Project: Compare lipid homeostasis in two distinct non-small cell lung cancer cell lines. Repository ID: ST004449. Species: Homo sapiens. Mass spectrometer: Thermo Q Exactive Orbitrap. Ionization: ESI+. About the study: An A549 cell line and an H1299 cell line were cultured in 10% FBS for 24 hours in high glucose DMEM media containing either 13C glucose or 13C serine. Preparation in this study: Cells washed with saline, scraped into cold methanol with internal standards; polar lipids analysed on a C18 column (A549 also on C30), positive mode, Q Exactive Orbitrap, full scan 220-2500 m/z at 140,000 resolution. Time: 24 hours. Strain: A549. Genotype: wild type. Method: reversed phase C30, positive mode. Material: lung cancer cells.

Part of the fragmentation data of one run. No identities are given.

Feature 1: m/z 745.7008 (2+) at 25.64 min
59.060:4 60.056:4 60.081:11 105.070:49 106.073:9 117.070:10 122.096:7 131.085:14 145.101:6 173.132:5 355.299:14 356.301:5 384.325:100 385.329:34 386.341:28 387.345:37 401.354:58 402.355:12 403.367:6 404.370:10 665.594:17 668.607:5

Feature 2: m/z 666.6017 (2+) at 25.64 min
83.085:4 100.112:100 101.115:16 117.138:23 364.357:13 365.360:15 366.373:10 367.376:18 381.383:48 382.386:65 383.399:49 384.402:66 648.647:81

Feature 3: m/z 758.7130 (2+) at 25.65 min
58.065:11 72.339:4 74.096:100 88.874:4 91.140:3 105.070:30 117.070:5 122.096:6 122.564:4 131.085:12 145.101:4 157.102:4 221.908:3 355.299:9 384.325:59 386.341:11 401.352:23 412.357:4 414.372:58 431.399:15 624.609:4 695.633:5

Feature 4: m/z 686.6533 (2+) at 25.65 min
83.086:3 105.070:85 106.073:17 117.070:13 122.096:11 131.085:15 132.089:5 145.101:5 355.299:4 356.302:8 368.301:4 384.326:36 385.329:49 386.341:90 387.344:100 401.352:12 402.354:17 403.367:11 404.371:12

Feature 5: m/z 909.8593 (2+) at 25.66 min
67.054:13 69.070:16 71.085:30 81.070:40 83.086:22 85.101:21 95.086:46 97.101:19 109.101:25 118.630:10 222.622:10 250.822:11 255.924:11 259.050:11 298.339:13 326.669:12 355.604:10 580.526:16 582.549:14 608.558:100 610.573:53 636.593:20

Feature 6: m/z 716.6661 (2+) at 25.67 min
59.049:3 60.081:4 95.085:4 105.070:59 117.070:9 122.096:7 131.086:10 159.116:3 355.298:9 358.310:21 367.300:5 372.325:6 375.338:8 384.326:63 386.341:100 387.344:9 388.349:7 401.352:35 403.368:22 667.612:6

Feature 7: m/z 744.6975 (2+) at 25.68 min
58.065:4 59.061:8 60.056:5 60.081:16 81.070:4 105.070:51 117.070:10 122.096:9 131.085:15 145.101:6 355.301:10 367.298:4 382.308:7 384.325:87 386.341:100 399.337:5 400.358:5 401.352:40 403.368:25 417.346:4 663.579:4 667.617:11

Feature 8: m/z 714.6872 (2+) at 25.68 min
58.065:4 91.992:4 105.070:63 106.073:4 117.070:5 122.096:7 131.085:6 358.310:5 384.325:14 385.330:12 386.341:100 387.345:4 401.352:5 403.368:16 414.371:21 415.376:25 431.399:4

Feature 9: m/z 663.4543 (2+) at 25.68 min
57.070:6 100.112:27 101.591:3 117.139:6 327.078:5 364.357:18 381.383:66 383.140:21 439.204:59 475.590:3 495.265:100 551.328:40 607.394:15 645.629:22

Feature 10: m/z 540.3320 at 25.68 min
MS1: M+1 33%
70.783:75 71.453:82 117.145:98 143.941:87 151.186:82 166.627:75 174.361:86 364.490:100

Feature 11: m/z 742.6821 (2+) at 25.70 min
56.779:6 56.980:6 58.065:100 60.056:7 74.096:26 88.967:8 105.070:44 122.096:8 131.086:14 136.704:9 332.288:10 355.297:9 384.326:72 386.341:100 401.350:37 403.371:16 414.372:16

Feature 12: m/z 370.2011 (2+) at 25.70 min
68.095:1 70.065:3 84.081:8 86.060:4 87.044:1 96.081:1 99.523:1 107.049:4 110.060:2 126.092:1 132.712:1 133.065:3 198.185:2 199.189:6 199.803:1 222.112:3 264.160:2 324.326:2 325.328:9 328.154:8 352.190:3 370.201:100

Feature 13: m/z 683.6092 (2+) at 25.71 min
83.085:5 100.112:63 101.115:18 105.070:33 117.070:17 117.138:7 122.096:5 131.085:28 145.101:9 187.148:4 355.299:17 364.357:6 365.360:20 366.363:14 367.299:4 381.384:42 382.387:90 383.390:62 384.326:100 386.341:6 401.352:31 647.635:89

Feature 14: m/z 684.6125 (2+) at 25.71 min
100.112:31 101.115:11 105.070:57 106.073:9 117.070:22 117.138:8 131.085:29 145.101:13 355.299:13 356.301:14 366.363:7 381.384:10 382.386:32 383.389:39 384.326:75 384.389:18 385.329:100 386.340:16 387.343:10 401.353:23 402.357:30 648.638:47

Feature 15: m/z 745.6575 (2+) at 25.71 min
59.060:5 60.081:7 105.070:36 106.073:7 117.070:14 122.096:7 131.085:17 145.101:5 355.299:10 356.302:4 367.299:4 384.326:100 385.329:28 386.341:41 387.344:41 400.353:6 401.353:61 402.356:14 403.371:6 404.371:11 665.598:17 668.615:5

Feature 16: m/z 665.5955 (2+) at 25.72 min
83.086:6 100.112:94 117.139:20 364.357:22 366.372:26 381.383:95 383.399:100 384.326:5 647.644:62

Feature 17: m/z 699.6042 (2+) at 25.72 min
81.070:6 105.070:86 109.101:7 117.070:26 122.097:20 123.117:6 131.085:28 143.085:7 145.101:14 187.148:6 353.285:7 355.300:20 381.386:5 382.311:40 384.326:100 399.336:41 400.316:14 400.364:24 401.352:44 417.346:21 556.167:6 663.578:6

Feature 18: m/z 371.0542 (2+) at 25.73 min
57.070:3 71.086:5 101.060:8 111.044:10 116.968:47 129.055:17 147.065:9 159.015:3 184.856:4 195.036:100 268.950:8 310.996:5 325.329:3 329.006:4

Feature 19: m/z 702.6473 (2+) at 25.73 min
81.070:4 95.085:4 105.070:41 106.073:7 117.070:19 118.073:5 122.096:5 131.085:27 132.088:7 143.085:5 145.101:10 187.148:4 355.299:13 356.302:14 358.310:14 367.299:5 368.302:6 384.325:83 385.329:100 401.352:36 402.355:47 666.602:14

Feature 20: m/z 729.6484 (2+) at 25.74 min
105.070:60 117.070:24 122.096:8 131.085:30 143.085:6 145.101:14 173.132:6 187.147:6 201.164:7 355.298:14 383.329:9 384.326:100 385.329:21 386.342:46 387.345:6 395.332:6 401.353:46 402.355:10 403.367:10 412.357:70 429.383:33 693.625:10

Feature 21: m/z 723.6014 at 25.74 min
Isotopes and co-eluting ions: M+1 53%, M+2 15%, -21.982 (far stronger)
54.934:2 59.049:3 59.061:3 64.893:2 84.927:2 692.286:2 723.600:100

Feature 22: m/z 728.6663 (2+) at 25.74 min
65.281:3 76.136:3 88.916:3 100.112:4 103.257:4 105.070:37 116.017:4 117.061:4 117.070:12 131.085:19 145.101:5 193.447:4 208.345:4 272.637:4 355.300:10 383.388:6 384.326:100 386.340:32 401.352:47 584.869:5 647.637:6 665.598:11

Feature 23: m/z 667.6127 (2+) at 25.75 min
83.085:8 100.112:53 101.116:15 105.070:94 117.070:12 117.139:10 122.096:7 131.085:19 145.101:8 355.299:10 364.357:5 365.361:10 366.366:5 367.374:9 381.382:19 382.386:30 383.393:31 384.326:45 384.402:31 385.406:21 386.341:100 649.651:47

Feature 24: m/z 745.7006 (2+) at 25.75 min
59.061:5 60.056:4 60.081:9 105.070:47 106.073:7 117.070:13 122.096:7 131.085:17 145.101:7 355.297:14 367.299:6 382.310:5 383.313:4 384.326:100 385.329:39 386.342:32 387.345:39 401.353:66 402.354:14 403.365:8 404.369:10 665.595:22

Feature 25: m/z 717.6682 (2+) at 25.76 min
105.070:92 117.070:17 120.081:7 122.096:18 131.085:22 145.101:11 355.300:15 367.298:7 372.327:25 382.310:24 384.326:100 385.329:23 386.340:21 387.345:30 399.337:21 400.320:19 401.352:38 402.356:10 403.365:7 417.346:32 663.579:11 681.588:8

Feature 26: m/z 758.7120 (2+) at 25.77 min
58.065:14 74.096:100 103.290:3 105.070:37 117.070:7 122.096:5 131.086:6 158.405:3 231.294:3 234.650:3 355.300:9 384.325:57 386.339:13 401.352:23 412.358:3 414.373:50 429.384:4 431.397:13 510.936:3 522.576:3 588.200:4 695.657:3

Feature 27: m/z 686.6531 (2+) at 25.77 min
81.070:4 105.070:89 106.073:17 117.070:11 118.073:3 122.096:10 131.085:16 132.089:5 145.101:6 159.117:3 355.298:7 356.302:5 384.326:40 385.329:54 386.341:88 387.345:100 401.352:11 402.355:15 403.367:11 404.370:14 668.616:3

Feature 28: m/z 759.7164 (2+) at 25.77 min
58.065:5 59.061:100 59.268:4 67.566:4 74.096:66 75.100:4 97.076:4 105.070:23 119.399:4 119.552:4 272.196:4 356.112:5 384.326:22 385.329:27 387.346:8 401.353:13 402.356:13 414.372:16 415.376:23 431.402:5 432.404:6 463.982:4

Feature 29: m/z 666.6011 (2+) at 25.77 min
55.055:3 83.085:4 100.112:100 101.115:17 117.138:23 118.142:4 364.357:13 365.360:15 366.372:11 367.376:17 381.383:53 382.387:74 383.399:55 384.402:73 385.329:4 648.647:78

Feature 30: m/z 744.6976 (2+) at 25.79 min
59.060:8 60.056:6 60.081:13 95.085:4 105.070:45 117.070:10 122.096:10 131.085:13 143.085:3 145.102:5 355.301:10 367.301:4 382.309:7 384.325:71 386.341:100 399.335:6 400.362:4 401.352:35 403.367:23 417.344:4 667.612:11 681.587:4

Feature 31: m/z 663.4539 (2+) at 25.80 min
57.070:6 95.024:3 100.112:30 114.424:3 117.139:8 257.179:3 258.212:3 327.076:5 364.358:13 381.383:70 383.142:18 439.203:53 495.192:5 495.265:100 551.327:38 607.395:5 645.626:23

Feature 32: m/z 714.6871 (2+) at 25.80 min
105.070:59 106.073:3 122.096:7 131.085:6 384.325:14 385.330:15 386.341:100 387.345:4 401.352:8 402.356:4 403.368:17 414.374:19 415.375:23

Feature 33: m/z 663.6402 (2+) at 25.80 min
57.070:9 65.910:3 98.096:3 100.112:46 100.503:4 117.139:8 140.761:4 140.878:4 364.357:21 381.335:5 381.384:71 383.141:22 439.203:66 495.266:100 528.856:4 551.327:41 553.297:4 607.393:15 645.628:29

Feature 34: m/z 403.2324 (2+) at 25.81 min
57.070:4 61.028:5 129.018:100 139.003:20 157.013:43 185.081:62 217.034:5 259.152:5

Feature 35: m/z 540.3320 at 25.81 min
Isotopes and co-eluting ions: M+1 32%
55.080:75 111.029:73 287.296:92 355.171:85 433.256:100

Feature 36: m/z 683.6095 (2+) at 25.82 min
83.086:6 100.112:51 101.115:17 105.070:30 117.070:15 117.138:10 122.096:5 131.085:24 143.086:5 145.101:10 355.297:11 364.355:7 365.361:17 366.362:10 367.299:5 381.383:32 382.387:78 383.390:50 384.326:100 386.340:5 401.352:32 647.635:82

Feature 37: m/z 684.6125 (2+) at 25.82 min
100.112:29 101.115:13 105.070:66 106.073:10 117.070:27 122.096:8 131.085:32 145.101:13 355.298:12 356.301:11 366.361:10 368.301:9 381.384:14 382.387:39 383.390:32 384.325:82 384.392:14 385.329:100 386.341:17 401.354:26 402.355:34 648.639:47

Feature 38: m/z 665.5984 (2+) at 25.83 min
83.085:4 100.112:93 117.139:20 364.357:21 366.373:22 381.384:100 383.399:93 384.325:4 647.644:62

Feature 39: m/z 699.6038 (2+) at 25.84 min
91.991:8 100.112:7 105.000:7 105.070:83 117.070:15 122.096:19 131.086:28 143.086:9 145.101:12 157.101:7 353.283:9 355.299:12 367.300:6 382.311:38 384.326:100 386.340:6 399.335:33 400.313:9 400.364:22 401.353:44 417.345:19 663.576:10

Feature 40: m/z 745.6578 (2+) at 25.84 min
60.056:5 60.081:6 105.070:36 106.073:7 117.070:10 122.096:9 131.085:14 145.100:5 355.299:17 356.305:4 367.299:5 384.275:5 384.326:100 385.328:25 386.341:27 387.345:35 401.352:52 402.356:12 403.367:7 404.370:11 665.591:17 668.616:5

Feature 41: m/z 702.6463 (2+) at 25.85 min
105.070:37 106.073:8 117.070:19 122.096:6 131.086:24 132.089:5 145.101:10 159.117:4 173.132:4 187.148:4 201.164:4 215.180:4 355.299:12 356.302:13 358.310:12 367.300:4 368.302:6 384.326:77 385.329:100 401.352:32 402.355:41 666.597:11

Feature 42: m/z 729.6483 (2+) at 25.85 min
95.085:6 105.070:50 117.070:26 122.096:8 131.085:28 145.101:12 171.116:4 187.149:7 201.164:7 355.302:14 367.298:6 383.330:9 384.326:100 385.328:20 386.341:33 387.346:6 401.353:45 402.353:10 403.368:7 412.357:64 429.383:28 693.626:9

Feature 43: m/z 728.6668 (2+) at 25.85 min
81.070:4 105.070:35 117.070:15 122.096:5 131.085:19 143.085:4 145.101:5 187.148:5 242.828:4 272.401:4 355.297:10 355.903:4 381.383:6 382.389:5 384.326:100 386.340:24 401.353:42 403.369:7 517.772:4 647.636:8 665.594:10 697.217:5

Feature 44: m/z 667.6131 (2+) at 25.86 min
95.086:5 100.112:51 101.115:14 105.070:93 117.070:14 117.138:9 122.096:5 131.085:15 145.101:9 355.298:9 365.360:5 366.366:5 367.374:8 381.383:15 382.386:30 383.393:33 384.326:48 384.401:31 385.406:23 386.341:100 401.353:5 649.651:49

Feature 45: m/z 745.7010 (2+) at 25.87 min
59.060:4 60.081:13 95.086:6 105.070:48 106.073:9 117.070:15 122.096:9 131.086:16 145.101:8 201.162:4 355.298:11 367.300:5 384.276:5 384.326:100 385.329:32 386.341:38 387.345:42 401.353:65 402.355:12 403.368:10 404.373:9 665.597:18

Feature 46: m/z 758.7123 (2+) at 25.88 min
58.065:5 74.096:100 105.063:5 105.070:25 117.070:8 131.086:9 145.101:3 266.610:4 333.935:3 355.298:7 384.326:45 386.342:13 401.352:25 407.342:3 414.373:46 431.399:11 593.465:3 657.358:3 695.641:7

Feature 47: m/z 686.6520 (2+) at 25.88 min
105.070:87 106.073:18 109.101:3 117.070:12 122.096:9 131.085:15 132.089:5 145.101:6 159.116:3 355.298:7 356.302:6 384.326:38 385.329:54 386.341:90 387.344:100 401.351:11 402.356:18 403.367:14 404.371:15 668.616:5

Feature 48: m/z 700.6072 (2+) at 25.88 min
95.086:8 105.070:100 106.073:13 117.070:15 122.096:17 131.085:24 143.016:20 159.115:7 187.149:7 355.299:9 356.302:9 360.328:7 382.312:14 383.315:13 384.327:58 385.329:47 386.341:55 400.354:14 401.355:29 402.356:21 403.368:7 664.585:11

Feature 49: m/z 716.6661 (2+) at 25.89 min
60.081:4 105.070:58 107.851:3 117.070:11 122.096:10 131.086:13 145.101:6 355.300:11 358.310:24 367.301:4 372.326:5 375.335:4 384.325:69 386.341:100 387.342:9 388.348:5 401.352:24 403.367:21 486.436:4 667.608:9

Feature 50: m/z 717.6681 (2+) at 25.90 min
95.085:6 105.070:100 106.073:6 117.070:19 120.081:6 122.096:21 131.085:30 355.299:17 358.310:6 365.284:6 372.325:26 382.311:18 384.325:96 385.328:22 386.342:16 387.345:38 399.336:21 400.320:10 401.352:36 402.355:14 417.347:30 663.581:10

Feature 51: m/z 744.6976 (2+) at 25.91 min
58.065:3 59.061:9 60.056:6 60.081:14 81.070:4 105.070:46 117.069:12 122.096:8 131.086:10 201.163:3 355.299:11 382.309:5 384.325:67 386.341:100 399.336:5 400.363:4 401.353:31 403.368:23 417.346:4 663.581:4 667.608:12 681.588:3

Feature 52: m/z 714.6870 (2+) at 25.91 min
105.070:61 106.073:3 117.070:3 122.097:7 131.085:5 358.311:4 384.326:11 385.328:14 386.341:100 387.344:4 402.355:3 403.367:14 414.372:20 415.376:21 432.402:3

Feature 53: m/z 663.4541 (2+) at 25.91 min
57.070:8 97.197:3 100.112:36 117.139:9 187.419:3 256.334:3 327.077:8 340.067:3 355.648:3 364.356:18 381.383:70 383.141:21 383.399:4 439.202:54 495.265:100 551.327:44 559.927:4 607.388:11 645.626:21

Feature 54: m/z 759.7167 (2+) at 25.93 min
58.065:9 59.061:100 74.096:79 75.100:6 91.997:5 105.070:26 122.097:5 131.085:10 260.876:5 267.098:5 272.473:5 303.580:6 384.325:19 385.331:30 387.344:9 401.351:10 402.355:12 414.374:22 415.377:30 432.403:11 532.272:5 696.644:6

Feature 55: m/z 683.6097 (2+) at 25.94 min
95.085:5 100.112:68 101.115:21 105.070:33 117.070:17 117.139:13 122.096:5 131.085:26 143.085:5 145.101:10 201.163:5 355.300:16 364.355:10 365.361:25 366.364:14 367.301:9 381.384:42 382.387:82 383.390:60 384.326:100 401.352:33 647.635:86

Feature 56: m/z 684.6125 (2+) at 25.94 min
100.112:35 101.115:12 105.070:58 106.073:9 117.070:25 122.096:7 131.086:26 132.089:8 145.101:13 355.299:12 356.304:19 365.360:11 381.384:12 382.386:33 383.390:40 384.325:72 384.393:16 385.329:100 386.342:25 401.355:17 402.356:39 648.639:51

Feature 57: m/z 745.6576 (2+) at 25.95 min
60.081:10 105.070:36 106.073:4 117.070:11 120.081:5 122.096:6 131.086:15 145.101:7 355.299:13 356.302:6 382.313:4 384.326:100 385.329:27 386.341:32 387.345:40 401.352:59 402.358:14 403.369:8 404.371:11 574.729:4 665.597:18 668.616:8

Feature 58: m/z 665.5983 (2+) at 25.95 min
83.085:5 100.112:97 117.138:22 364.357:23 366.372:24 381.383:100 383.399:99 384.325:3 647.644:63

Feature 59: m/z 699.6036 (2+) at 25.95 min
105.000:7 105.070:100 117.070:21 120.081:8 122.097:16 131.085:27 143.085:10 145.101:16 171.116:11 173.132:6 176.052:6 201.164:7 355.298:19 382.310:31 384.326:100 399.336:34 400.316:15 400.363:26 401.353:42 417.346:24 663.583:15 681.593:7

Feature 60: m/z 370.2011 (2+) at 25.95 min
70.065:3 83.096:1 84.081:10 86.060:3 107.048:3 119.049:2 121.065:2 131.049:1 133.065:3 147.116:1 198.186:2 199.189:4 222.113:1 229.351:1 324.324:2 325.329:10 328.153:11 330.154:2 352.191:3 355.951:1 357.769:2 370.201:100

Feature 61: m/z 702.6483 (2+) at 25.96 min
105.070:40 106.073:7 117.070:20 118.073:5 122.097:6 131.085:27 132.089:5 143.085:4 145.101:9 159.117:5 173.132:5 355.298:12 356.301:15 358.310:12 367.297:5 368.302:4 375.335:4 384.326:82 385.329:100 401.352:39 402.356:45 666.600:16

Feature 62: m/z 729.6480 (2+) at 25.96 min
69.070:5 91.998:4 105.070:50 109.101:5 117.070:25 122.097:6 131.086:28 145.101:8 159.117:4 201.165:4 286.218:4 355.300:9 383.328:7 384.326:100 385.328:22 386.341:37 401.352:44 402.354:8 403.366:5 412.357:69 429.385:27 693.632:7

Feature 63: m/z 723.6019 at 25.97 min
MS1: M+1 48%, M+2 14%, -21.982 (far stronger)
59.049:3 68.045:2 91.997:3 112.139:2 227.156:2 461.925:3 536.582:3 723.600:100
